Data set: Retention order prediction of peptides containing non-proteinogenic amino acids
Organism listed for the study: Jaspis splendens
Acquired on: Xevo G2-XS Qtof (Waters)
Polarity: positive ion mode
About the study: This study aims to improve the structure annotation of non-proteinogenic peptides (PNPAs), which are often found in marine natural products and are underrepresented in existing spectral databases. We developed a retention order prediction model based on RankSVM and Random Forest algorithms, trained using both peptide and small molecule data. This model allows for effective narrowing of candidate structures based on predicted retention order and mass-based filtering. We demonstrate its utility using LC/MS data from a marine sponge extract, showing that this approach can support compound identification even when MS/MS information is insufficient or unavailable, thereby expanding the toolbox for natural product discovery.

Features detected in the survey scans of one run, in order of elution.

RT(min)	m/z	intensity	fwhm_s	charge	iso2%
10.89	102.093	3.8e2	1	-	-
10.89	600.479	2.5e2	1	-	-
10.89	171.150	2.9e2	1	-	-
10.89	85.083	5.9e2	1	-	-
10.89	295.264	3.3e2	2	-	-
10.89	403.236	2.9e2	1	-	-
10.89	715.200	2.8e2	2	-	-
10.89	512.422	2.5e2	1	-	-
10.89	512.414	3.2e2	1	-	-
10.89	112.015	3.0e2	1	-	-
10.89	97.100	2.6e2	3	-	-
10.89	249.256	2.5e2	1	-	-
10.89	60.046	3.1e2	1	-	-
10.90	223.994	3.2e2	2	-	-
10.90	138.972	2.5e2	1	-	-
10.90	639.161	4.1e2	1	-	-
10.90	147.931	4.9e2	3	-	-
10.90	556.438	2.8e2	2	-	-
10.90	715.190	3.2e2	2	-	-
10.90	149.928	2.7e2	2	-	-
10.90	99.511	2.7e2	3	-	-
10.90	468.385	2.8e2	1	-	-
10.91	149.938	4.3e2	2	-	-
10.91	297.246	4.0e2	2	-	-
10.91	268.268	3.0e2	3	-	-
10.93	319.281	2.9e2	2	-	-
10.93	85.085	2.8e2	3	-	-
10.93	89.508	2.8e2	2	-	-
10.93	407.333	3.0e2	2	-	-
10.93	519.136	2.3e2	0	-	-
10.93	253.214	2.7e2	2	-	-
10.94	445.119	2.8e2	1	-	-
10.94	281.246	5.2e2	4	-	-
10.94	237.223	2.8e2	1	-	-
10.94	116.105	2.7e2	3	-	-
10.94	297.239	2.5e2	0	-	-
10.94	199.171	2.5e2	1	-	-
10.94	149.021	3.5e2	3	-	-
10.94	279.227	2.4e2	1	-	-
10.94	297.087	2.3e2	1	-	-
